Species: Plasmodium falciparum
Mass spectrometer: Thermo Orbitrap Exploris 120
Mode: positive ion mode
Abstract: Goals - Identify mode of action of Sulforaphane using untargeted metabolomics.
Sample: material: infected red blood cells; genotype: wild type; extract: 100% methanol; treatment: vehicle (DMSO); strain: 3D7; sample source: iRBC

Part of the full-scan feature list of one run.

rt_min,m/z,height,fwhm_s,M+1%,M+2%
3.61,732.609,2.7e5,29,-,-
3.63,186.124,6.7e5,64,-,-
3.63,666.198,3.0e5,6,-,-
3.63,285.241,3.0e5,23,-,-
3.63,212.101,2.9e5,24,-,-
3.63,687.201,2.5e5,40,-,-
3.63,661.084,2.4e5,6,-,-
3.64,203.139,7.4e5,29,-,-
3.64,791.626,3.7e5,58,-,-
3.64,285.733,2.2e5,18,-,-
3.66,675.759,4.4e5,6,-,-
3.66,761.542,3.9e5,39,-,-
3.66,742.575,3.1e5,31,-,-
3.66,172.116,2.9e5,58,-,-
3.66,212.088,2.8e5,16,-,-
3.66,82.953,2.7e5,33,-,-
3.66,632.303,2.3e5,11,-,-
3.66,690.545,2.2e5,7,-,-
3.67,84.733,5.2e5,45,-,-
3.67,684.932,5.2e5,8,-,-
3.67,87.625,5.1e5,13,-,-
3.67,269.128,3.1e5,27,-,-
3.67,662.819,2.8e5,15,-,-
3.69,194.085,6.6e5,75,-,-
3.69,760.548,5.4e5,17,-,-
3.69,731.578,3.3e5,33,-,-
3.69,795.573,2.5e5,16,-,-
3.69,656.192,2.4e5,13,-,-
3.69,230.102,2.4e5,22,-,-
3.69,798.542,2.3e5,50,-,-
3.69,671.201,2.1e5,7,-,-
3.70,667.322,4.3e5,14,-,-
3.70,124.087,3.9e5,33,-,-
3.70,180.102,2.5e5,28,-,-
3.70,631.999,2.4e5,12,-,-
3.72,812.671,3.3e5,48,-,-
3.72,746.605,3.1e5,34,-,-
3.73,667.422,3.2e5,29,-,-
3.73,132.102,2.8e5,76,-,-
3.73,652.411,2.5e5,6,-,-
3.75,612.557,3.0e5,47,-,-
3.75,636.603,2.8e5,6,-,-
3.75,675.982,2.6e5,8,-,-
3.76,100.076,3.1e5,78,-,-
3.78,166.086,3.8e5,26,-,-
3.78,297.156,2.7e5,23,-,-
3.78,689.234,2.3e5,6,-,-
3.80,671.724,5.2e5,5,-,-
3.80,267.145,2.9e5,30,-,-
3.80,125.071,2.8e5,36,-,-
3.80,640.805,2.7e5,12,-,-
3.80,620.393,2.6e5,7,-,-
3.81,663.120,3.8e5,4,-,-
3.81,675.871,2.5e5,12,-,-
3.83,660.557,2.7e5,29,-,-
3.83,666.199,2.7e5,9,-,-
3.83,644.407,2.2e5,14,-,-
3.84,414.235,1.0e6,29,24,-
3.84,214.099,3.5e5,41,-,-
3.84,641.106,3.1e5,11,-,-
3.86,212.088,2.8e5,11,-,-
3.86,670.979,2.8e5,12,-,-
3.86,302.305,2.2e5,33,-,-
3.87,214.091,1.6e6,90,-,-
3.87,471.354,1.5e6,77,-,-
3.87,971.674,7.5e5,76,55,-
3.87,87.625,5.3e5,56,-,-
3.87,684.832,2.4e5,7,-,-
3.87,87.736,2.3e5,61,-,-
3.89,112.087,9.6e5,97,-,-
3.89,636.557,3.8e5,38,-,-
3.89,358.368,3.2e5,46,-,-
3.89,690.435,2.3e5,19,-,-
3.90,162.149,6.2e5,100,-,-
3.90,145.097,4.4e5,77,-,-
3.90,838.562,4.1e5,90,-,-
3.90,194.117,3.7e5,78,-,-
3.90,634.541,2.4e5,34,-,-
3.92,649.710,3.6e5,8,-,-
3.92,654.214,3.2e5,15,-,-
3.92,212.088,2.9e5,14,-,-
3.92,734.461,2.2e5,8,-,-
3.92,715.005,2.2e5,7,-,-
3.92,818.636,2.2e5,9,-,-
3.92,667.221,2.1e5,17,-,-
3.93,675.760,2.5e5,6,-,-
3.93,636.603,2.4e5,18,-,-
3.95,288.093,4.3e5,91,-,-
3.96,274.274,3.7e5,54,-,-
3.96,649.911,3.4e5,18,-,-
3.96,133.133,3.1e5,92,-,-
3.96,649.811,2.7e5,22,-,-
3.98,95.060,8.5e5,95,-,-
3.98,472.358,4.0e5,61,-,-
3.98,690.546,2.5e5,10,-,-
3.99,212.102,3.2e5,55,-,-
4.01,118.086,2.2e6,106,-,-
4.01,104.071,1.1e6,103,-,-
4.01,638.572,5.4e5,51,41,-
4.01,680.874,2.9e5,7,-,-
